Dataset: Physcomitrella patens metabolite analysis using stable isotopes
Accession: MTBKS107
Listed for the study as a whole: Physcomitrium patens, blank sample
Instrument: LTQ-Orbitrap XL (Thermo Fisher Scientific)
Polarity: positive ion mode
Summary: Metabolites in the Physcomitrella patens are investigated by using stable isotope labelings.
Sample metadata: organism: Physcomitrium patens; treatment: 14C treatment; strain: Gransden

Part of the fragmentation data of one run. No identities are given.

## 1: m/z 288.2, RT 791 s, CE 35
s, above 20% of base peak | 114.1
w, below 5% | 270.0 271.1

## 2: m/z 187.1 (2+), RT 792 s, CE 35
s, above 20% of base peak | 155.4 156.3 178.4
m, 5-20% | 141.4 179.4
w, below 5% | 142.2 170.1

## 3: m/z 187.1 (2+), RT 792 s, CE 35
s, above 20% of base peak | 155.8 178.9
m, 5-20% | 141.7
w, below 5% | 156.7 170.1 179.8

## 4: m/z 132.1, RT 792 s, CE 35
s, above 20% of base peak | 86.1

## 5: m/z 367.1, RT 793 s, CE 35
s, above 20% of base peak | 220.0 238.1
m, 5-20% | 176.0 202.1 249.1 305.1 331.0 349.0
w, below 5% | 120.1 159.2 180.1 203.2 204.2 221.1 231.1 304.1 313.2 320.2 321.2 350.2

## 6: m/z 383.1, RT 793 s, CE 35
s, above 20% of base peak | 203.1
m, 5-20% | 221.0 365.1
w, below 5% | 157.1 175.1 263.1

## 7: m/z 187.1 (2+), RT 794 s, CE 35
s, above 20% of base peak | 155.4 178.4
m, 5-20% | 141.4
w, below 5% | 107.0 154.3 156.2 170.1 179.2 210.2 302.3

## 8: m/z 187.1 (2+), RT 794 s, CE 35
s, above 20% of base peak | 155.8 178.9
w, below 5% | 59.0 107.0 141.6 142.2 156.7 170.0 179.7 210.2 232.3 302.2 316.3 317.3

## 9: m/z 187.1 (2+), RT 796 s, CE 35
s, above 20% of base peak | 155.4 178.4
m, 5-20% | 141.3 156.1
w, below 5% | 58.1 59.0 107.1 126.2 170.1 179.2 210.2 217.3 232.3 302.2 316.3 317.3

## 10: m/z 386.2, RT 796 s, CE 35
s, above 20% of base peak | 203.2 204.2 205.1 206.1
m, 5-20% | 221.0 222.1 223.1 224.1 367.2 368.1
w, below 5% | 157.1 158.1 159.2 160.2 176.2 177.2 199.2 264.1 265.1 266.1 349.1 350.1

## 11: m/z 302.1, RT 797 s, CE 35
s, above 20% of base peak | 122.0 204.1
m, 5-20% | 136.1 181.0 194.2 217.1 232.2
w, below 5% | 99.1 105.0 138.2 161.1 190.1 195.3 218.2 219.3 233.3 258.3 283.6 284.2 285.2

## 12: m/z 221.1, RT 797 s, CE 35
s, above 20% of base peak | 175.1 203.1
w, below 5% | 204.2

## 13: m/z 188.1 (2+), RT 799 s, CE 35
s, above 20% of base peak | 107.1 126.2 155.5 156.2 170.2 178.9 210.2 232.2 302.2 317.2
m, 5-20% | 58.1 59.1 60.0 108.1 141.5 211.2 217.1 218.3 233.3 303.3 316.2 318.3

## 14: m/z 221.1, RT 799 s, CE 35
s, above 20% of base peak | 175.1 203.1
w, below 5% | 204.1

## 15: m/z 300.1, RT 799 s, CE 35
s, above 20% of base peak | 122.0 204.2
m, 5-20% | 136.0 181.0
w, below 5% | 105.1 138.1 161.2 190.2 194.2 195.3 197.1 217.1 218.2 232.2 242.3 284.0

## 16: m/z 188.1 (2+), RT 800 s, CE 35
s, above 20% of base peak | 59.0 107.0 126.1 155.4 156.4 170.1 171.1 178.4 210.1 232.1 302.3 303.2
m, 5-20% | 58.0 60.0 108.1 179.4 211.2 217.2 233.2 304.2 316.2 317.2

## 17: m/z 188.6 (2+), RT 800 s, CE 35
s, above 20% of base peak | 58.0 59.0 107.0 126.2 156.0 170.1 210.2 232.2 302.2 303.2 304.3 316.3 317.2
m, 5-20% | 60.0 108.0 156.7 171.1 179.4 211.2 217.2 233.3 318.2

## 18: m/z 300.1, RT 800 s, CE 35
s, above 20% of base peak | 122.0 204.2
m, 5-20% | 136.2 181.1 217.1
w, below 5% | 105.1 138.2 161.2 190.1 195.1 197.1 232.2 241.2 242.2 284.0 285.2

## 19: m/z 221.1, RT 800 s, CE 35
s, above 20% of base peak | 175.1 203.1
w, below 5% | 204.2

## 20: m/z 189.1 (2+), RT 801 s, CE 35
s, above 20% of base peak | 58.0 59.0 60.1 107.0 108.1 126.1 127.2 156.8 171.1 179.9 210.2 211.2 233.2 303.3 304.2 317.2 318.2 319.3
m, 5-20% | 212.1 218.2 232.3 234.2

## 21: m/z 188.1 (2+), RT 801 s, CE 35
s, above 20% of base peak | 58.0 59.1 107.1 108.0 126.1 155.2 155.9 170.1 171.2 210.2 211.2 232.2 302.2 303.2 304.4 317.2
m, 5-20% | 60.1 217.3 233.2 316.2 318.3 319.3

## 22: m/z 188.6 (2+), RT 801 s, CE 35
s, above 20% of base peak | 58.0 59.0 107.1 108.1 126.1 170.1 210.1 211.3 232.2 302.2 303.3 316.2 317.2 318.2
m, 5-20% | 60.0 156.0 171.2 217.2 218.2 233.3 304.3 319.3

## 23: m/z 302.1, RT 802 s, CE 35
s, above 20% of base peak | 122.0 204.2
m, 5-20% | 136.1 181.0 217.2 284.0
w, below 5% | 104.9 138.1 161.2 178.2 190.2 196.1 197.1 240.1 241.2 242.1 258.1 283.4 285.2

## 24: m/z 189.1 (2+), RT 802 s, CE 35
s, above 20% of base peak | 58.0 59.1 60.1 107.0 108.1 126.1 171.1 210.2 211.2 232.2 233.1 303.3 304.3 305.3 317.2 318.2 319.3
m, 5-20% | 127.2 156.7 179.9 212.2 218.2

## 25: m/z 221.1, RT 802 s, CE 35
s, above 20% of base peak | 175.2 203.1
w, below 5% | 204.1

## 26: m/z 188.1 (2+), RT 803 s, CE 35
s, above 20% of base peak | 58.0 59.0 60.1 107.0 108.1 126.2 155.4 156.3 170.1 171.2 210.1 211.2 232.1 233.2 302.2 303.3 304.3 316.3 317.3
m, 5-20% | 178.9 217.2 318.2

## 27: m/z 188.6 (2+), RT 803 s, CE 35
s, above 20% of base peak | 58.0 59.0 107.0 108.0 126.1 170.1 210.2 211.2 232.1 302.2 303.2 304.3 316.2 317.3
m, 5-20% | 60.1 156.3 171.0 217.2 218.2 233.3 318.3 319.3

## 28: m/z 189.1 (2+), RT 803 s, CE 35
s, above 20% of base peak | 58.0 59.0 60.1 107.1 108.1 126.1 127.1 171.2 210.1 211.2 212.3 218.2 232.1 233.2 234.2 302.4 303.3 304.2 305.3 317.2 318.3 319.3

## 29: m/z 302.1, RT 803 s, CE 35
s, above 20% of base peak | 122.0 181.1 204.1
m, 5-20% | 136.0 217.2 283.9
w, below 5% | 99.1 105.1 138.1 161.1 178.2 190.2 196.1 197.1 231.1 241.2 242.3 256.0 258.1 285.1

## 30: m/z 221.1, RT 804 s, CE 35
s, above 20% of base peak | 175.1 203.1
w, below 5% | 204.1

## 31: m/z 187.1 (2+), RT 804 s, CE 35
s, above 20% of base peak | 58.1 59.0 107.1 108.1 126.1 170.1 171.1 210.2 211.2 232.2 302.2 303.2 316.2 317.2
m, 5-20% | 60.1 86.1 155.4 156.4 217.2 233.2 304.3 318.2

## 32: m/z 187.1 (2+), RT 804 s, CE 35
s, above 20% of base peak | 58.0 59.0 107.1 108.1 126.1 170.1 210.1 211.2 232.1 302.2 303.3 304.2 316.3 317.2
m, 5-20% | 60.0 156.4 171.2 217.2 218.2 233.2 318.3 319.2

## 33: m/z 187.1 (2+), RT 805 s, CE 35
s, above 20% of base peak | 58.1 59.0 60.1 86.1 107.1 108.1 126.1 127.2 171.1 210.2 211.2 218.1 232.2 233.2 234.2 303.2 304.2 305.3 317.2 318.2 319.3
m, 5-20% | 302.1

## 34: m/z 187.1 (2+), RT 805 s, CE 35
s, above 20% of base peak | 58.0 59.0 60.1 86.1 107.1 108.0 109.0 126.1 127.1 171.2 210.2 211.3 212.2 233.2 234.2 303.3 304.2 305.3 306.3 318.3 319.3 320.2

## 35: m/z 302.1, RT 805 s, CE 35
s, above 20% of base peak | 122.0 181.0 204.2
m, 5-20% | 136.1 217.2
w, below 5% | 105.0 138.1 161.2 187.1 190.1 196.1 197.1 231.2 242.3 258.0 284.0 285.2

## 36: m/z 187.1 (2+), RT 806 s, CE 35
s, above 20% of base peak | 58.0 59.0 107.0 108.1 126.1 170.1 210.2 211.3 232.1 302.2 303.3 304.3 316.2 317.3 318.2
m, 5-20% | 60.1 86.0 155.4 171.1 217.2 233.3 319.3

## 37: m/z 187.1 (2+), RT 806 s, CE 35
s, above 20% of base peak | 58.0 59.1 60.1 107.0 108.2 126.1 170.0 210.2 211.2 232.2 302.2 303.2 316.2 317.2 318.2
m, 5-20% | 127.1 179.6 217.2 218.2 233.2 234.3 304.3

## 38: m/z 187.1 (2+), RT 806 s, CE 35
s, above 20% of base peak | 58.0 59.0 60.1 86.1 107.1 108.0 126.1 127.1 171.0 210.2 211.2 212.2 218.2 232.2 233.2 234.3 303.3 304.2 305.2 317.2 318.3 319.2

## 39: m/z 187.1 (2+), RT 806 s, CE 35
s, above 20% of base peak | 58.1 59.1 60.1 86.1 107.1 108.1 109.1 126.1 127.2 171.1 210.2 211.2 212.2 233.2 234.2 235.2 303.2 304.3 305.3 318.3 319.2 320.3

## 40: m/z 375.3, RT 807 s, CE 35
s, above 20% of base peak | 260.2 316.2
m, 5-20% | 288.2
w, below 5% | 232.1 244.2

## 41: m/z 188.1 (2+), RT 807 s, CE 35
s, above 20% of base peak | 58.0 59.1 60.1 107.1 108.1 126.2 170.2 210.1 211.2 217.3 232.1 233.2 302.2 303.3 316.3 317.2 318.3
m, 5-20% | 155.6 171.2 234.2 304.2 305.4

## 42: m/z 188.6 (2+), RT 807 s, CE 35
s, above 20% of base peak | 58.0 59.0 107.0 108.1 126.1 210.2 211.3 232.2 233.2 302.2 303.3 304.2 316.3 317.3 318.3
m, 5-20% | 60.1 127.2 170.2 212.3 217.3 218.3 319.2

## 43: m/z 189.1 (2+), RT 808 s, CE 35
s, above 20% of base peak | 58.0 59.0 60.1 107.0 108.0 126.1 127.2 210.2 211.2 232.2 233.2 302.3 303.2 304.2 305.3 317.3 318.3 319.3
m, 5-20% | 86.1 171.1 212.1 218.2

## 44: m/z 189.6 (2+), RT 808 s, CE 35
s, above 20% of base peak | 58.1 59.1 60.0 86.1 107.1 108.0 109.0 126.1 127.1 171.2 180.9 210.2 211.2 212.2 233.2 234.2 303.2 304.2 305.3 318.3 319.2 320.2

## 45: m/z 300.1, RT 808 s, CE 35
s, above 20% of base peak | 122.0 204.2
m, 5-20% | 136.1 181.0 217.2
w, below 5% | 105.0 138.1 161.2 190.2 284.1

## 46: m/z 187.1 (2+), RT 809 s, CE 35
s, above 20% of base peak | 58.0 59.0 107.0 108.2 126.1 210.2 211.2 232.1 302.2 303.3 316.2 317.2 318.3
m, 5-20% | 60.1 127.1 170.1 179.8 217.2 218.3 233.2 304.2 305.2

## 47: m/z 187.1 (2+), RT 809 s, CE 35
s, above 20% of base peak | 58.0 59.0 107.0 126.1 210.2 211.2 232.2 302.2 303.2 316.2 317.3 318.1
m, 5-20% | 60.1 108.1 127.1 170.2 179.7 212.3 217.1 233.2 304.3 319.2

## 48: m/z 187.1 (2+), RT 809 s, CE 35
s, above 20% of base peak | 58.1 59.0 60.1 107.1 108.1 126.1 127.1 171.2 210.3 211.2 212.2 218.2 232.2 233.2 302.2 303.3 304.2 305.3 317.2 318.2 319.2
m, 5-20% | 234.2

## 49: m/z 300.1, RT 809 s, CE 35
s, above 20% of base peak | 122.0 204.1
m, 5-20% | 136.2 181.2 217.1
w, below 5% | 105.1 138.0 161.2 178.2 190.2 284.2 285.3

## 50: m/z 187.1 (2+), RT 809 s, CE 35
s, above 20% of base peak | 58.0 59.0 60.1 107.1 108.0 109.0 126.2 127.1 180.8 210.1 211.1 212.2 219.2 233.2 234.2 303.2 304.2 305.3 306.3 318.2 319.3 320.3

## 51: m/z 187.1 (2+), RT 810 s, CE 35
s, above 20% of base peak | 58.0 59.0 60.1 107.0 108.0 126.1 210.2 211.2 232.2 302.2 303.2 304.3 316.2 317.2 318.3
m, 5-20% | 155.4 171.2 179.9 217.2 218.2 233.2 305.2

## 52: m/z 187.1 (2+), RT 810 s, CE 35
s, above 20% of base peak | 58.0 59.0 107.0 108.1 126.1 210.2 211.2 232.2 302.2 303.2 316.2 317.2 318.2
m, 5-20% | 60.0 127.1 170.1 180.0 217.1 218.2 233.2 234.2 304.3

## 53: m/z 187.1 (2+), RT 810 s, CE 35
s, above 20% of base peak | 58.1 59.0 60.1 107.1 108.0 126.2 127.1 180.4 210.2 211.2 232.1 233.2 303.3 304.2 305.2 317.2 318.3 319.3
m, 5-20% | 109.1 212.3 218.2 302.2

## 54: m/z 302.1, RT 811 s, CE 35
s, above 20% of base peak | 122.0 204.1
m, 5-20% | 136.1 181.1 217.2
w, below 5% | 105.0 138.2 161.1 178.3 190.2 258.1 284.1 285.3

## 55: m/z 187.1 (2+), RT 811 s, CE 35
s, above 20% of base peak | 58.0 59.0 60.1 107.0 108.0 109.0 126.1 127.1 171.2 180.9 210.2 211.2 212.2 219.3 233.2 234.2 303.3 304.3 305.3 318.2 319.2 320.2

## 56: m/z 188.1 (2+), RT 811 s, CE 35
s, above 20% of base peak | 58.0 59.0 107.0 108.1 126.1 210.1 211.1 232.2 302.1 303.2 304.3 316.3 317.2
m, 5-20% | 60.0 179.8 217.2 218.2 233.2 234.2 305.2 318.3 319.2

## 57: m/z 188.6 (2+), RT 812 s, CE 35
s, above 20% of base peak | 58.0 59.0 107.0 126.1 210.1 211.2 232.2 302.2 303.2 316.2 317.3 318.2
m, 5-20% | 60.1 108.0 158.8 170.1 179.6 180.4 217.1 218.2 233.2 304.3

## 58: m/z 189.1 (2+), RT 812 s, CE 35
s, above 20% of base peak | 58.0 59.1 60.1 107.1 108.1 126.1 127.2 180.4 210.2 211.2 212.2 232.2 233.2 302.2 303.2 304.2 305.3 317.3 318.3 319.3
m, 5-20% | 218.2 234.3

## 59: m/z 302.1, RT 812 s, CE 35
s, above 20% of base peak | 122.0 204.1
m, 5-20% | 136.1 181.1 217.2
w, below 5% | 105.0 138.1 161.1 178.2 190.1 258.1 284.3 285.3

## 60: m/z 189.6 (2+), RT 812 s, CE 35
s, above 20% of base peak | 58.0 59.1 60.1 107.0 108.1 109.0 126.1 127.2 171.1 180.8 210.2 211.1 212.2 233.3 234.2 303.2 304.2 305.2 306.3 318.3 319.4 320.2

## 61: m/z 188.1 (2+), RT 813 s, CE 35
s, above 20% of base peak | 58.0 59.0 107.0 108.1 126.1 210.2 211.3 232.2 233.3 302.2 303.2 304.3 316.2 317.2 318.2
m, 5-20% | 60.0 155.3 170.2 179.8 212.2 217.2 305.4

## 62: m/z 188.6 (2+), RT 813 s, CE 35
s, above 20% of base peak | 58.0 59.0 107.1 126.2 210.2 211.2 232.2 302.2 303.2 316.2 317.3
m, 5-20% | 60.0 108.2 170.0 179.8 217.2 218.2 233.2 234.2 304.3 318.3 319.2

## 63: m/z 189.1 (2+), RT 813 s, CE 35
s, above 20% of base peak | 58.0 59.0 60.1 107.0 108.2 126.1 171.1 180.2 210.2 211.2 212.2 218.2 232.2 233.2 303.2 304.2 305.2 317.2 318.3 319.3
m, 5-20% | 109.0 127.1
